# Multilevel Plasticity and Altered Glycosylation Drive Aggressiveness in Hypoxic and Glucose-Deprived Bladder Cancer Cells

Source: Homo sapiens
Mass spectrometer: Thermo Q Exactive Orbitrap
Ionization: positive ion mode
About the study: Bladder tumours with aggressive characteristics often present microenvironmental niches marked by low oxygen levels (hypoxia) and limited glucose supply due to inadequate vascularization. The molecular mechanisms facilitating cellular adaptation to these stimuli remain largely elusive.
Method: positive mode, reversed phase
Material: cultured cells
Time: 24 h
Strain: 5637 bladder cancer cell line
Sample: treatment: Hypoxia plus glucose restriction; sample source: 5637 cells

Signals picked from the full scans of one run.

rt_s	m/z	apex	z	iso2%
182	289.9269	6.6e4	-	-
182	204.0003	6.5e4	-	-
183	179.0719	8.2e4	-	-
183	168.1100	7.1e4	-	-
183	179.1179	6.9e4	-	-
183	182.9192	6.9e4	-	-
184	113.9709	3.4e5	-	-
184	383.2638	1.5e5	-	-
184	178.1590	1.0e5	-	-
184	254.0471	9.3e4	-	-
184	149.0598	7.2e4	-	-
185	113.9964	1.9e5	-	-
185	325.9205	1.4e5	-	-
185	158.9488	1.3e5	-	-
185	185.1166	1.3e5	-	-
185	83.0395	1.1e5	-	-
185	209.1537	1.1e5	-	-
185	227.1641	1.0e5	-	-
185	202.1438	8.3e4	-	-
185	98.5387	7.7e4	-	-
185	190.9793	7.5e4	-	-
185	167.9820	7.4e4	-	-
185	200.1434	7.1e4	-	-
185	101.9847	6.6e4	-	-
185	281.0945	6.5e4	-	-
187	136.0119	3.5e5	-	-
187	91.0281	3.4e5	-	-
187	113.9566	2.9e5	-	-
187	217.1072	2.3e5	-	-
187	121.0288	2.2e5	-	-
187	154.9788	2.0e5	-	-
187	110.0139	1.4e5	-	-
187	125.9784	1.2e5	-	-
187	98.5072	1.2e5	-	-
187	182.9712	1.1e5	-	-
187	114.0849	8.7e4	-	-
187	149.0131	8.7e4	-	-
187	91.0548	7.6e4	-	-
187	105.0339	7.2e4	-	-
187	136.0837	6.3e4	-	-
188	143.1259	1.1e5	-	-
188	149.0339	8.8e4	-	-
188	125.9816	6.8e4	-	-
188	129.0548	6.6e4	-	-
188	195.1744	6.6e4	-	-
189	136.0162	2.1e5	-	-
189	113.9603	1.8e5	-	-
189	194.9662	1.7e5	-	-
189	98.5155	1.0e5	-	-
189	143.0337	9.5e4	-	-
189	153.9983	6.1e4	-	-
190	251.1641	2.0e5	-	-
190	309.9481	7.6e4	-	-
190	146.0388	6.5e4	-	-
192	197.1173	2.8e5	-	-
192	154.9847	1.0e5	-	-
192	148.4746	8.2e4	-	-
192	159.1167	6.9e4	-	-
192	199.1804	6.3e4	-	-
193	109.0111	8.9e4	-	-
193	309.1670	8.0e4	-	-
193	101.0796	6.6e4	-	-
194	163.1328	3.5e5	-	-
194	158.1903	3.0e5	-	-
194	143.0854	1.2e5	-	-
194	144.0367	1.1e5	-	-
194	89.0604	9.8e4	-	-
194	107.0707	9.8e4	-	-
194	158.0363	8.8e4	-	-
194	186.1854	8.5e4	-	-
194	98.5161	7.9e4	-	-
194	209.1175	7.5e4	-	-
194	219.1127	7.3e4	-	-
194	156.9839	6.9e4	-	-
195	167.1543	2.3e5	-	-
195	132.5366	1.7e5	-	-
195	162.9737	1.2e5	-	-
195	143.0454	8.5e4	-	-
195	216.1746	8.3e4	-	-
195	462.1464	8.0e4	-	-
195	379.0837	7.9e4	-	-
195	193.1589	7.5e4	-	-
195	154.1227	7.4e4	-	-
197	331.2047	1.9e5	-	-
197	204.0003	8.4e4	-	-
197	199.0294	7.3e4	-	-
197	186.2218	7.1e4	-	-
197	537.1662	6.4e4	-	-
198	257.1357	8.6e4	-	-
199	112.0183	1.1e5	-	-
199	186.1490	9.7e4	-	-
199	610.1829	7.4e4	-	-
199	114.1243	6.3e4	-	-
199	281.0945	6.2e4	-	-
200	216.1595	2.7e5	-	-
200	170.1540	1.1e5	-	-
200	113.9701	8.8e4	-	-
200	117.0060	7.6e4	-	-
202	90.0090	3.6e5	-	-
202	190.1227	8.4e4	-	-
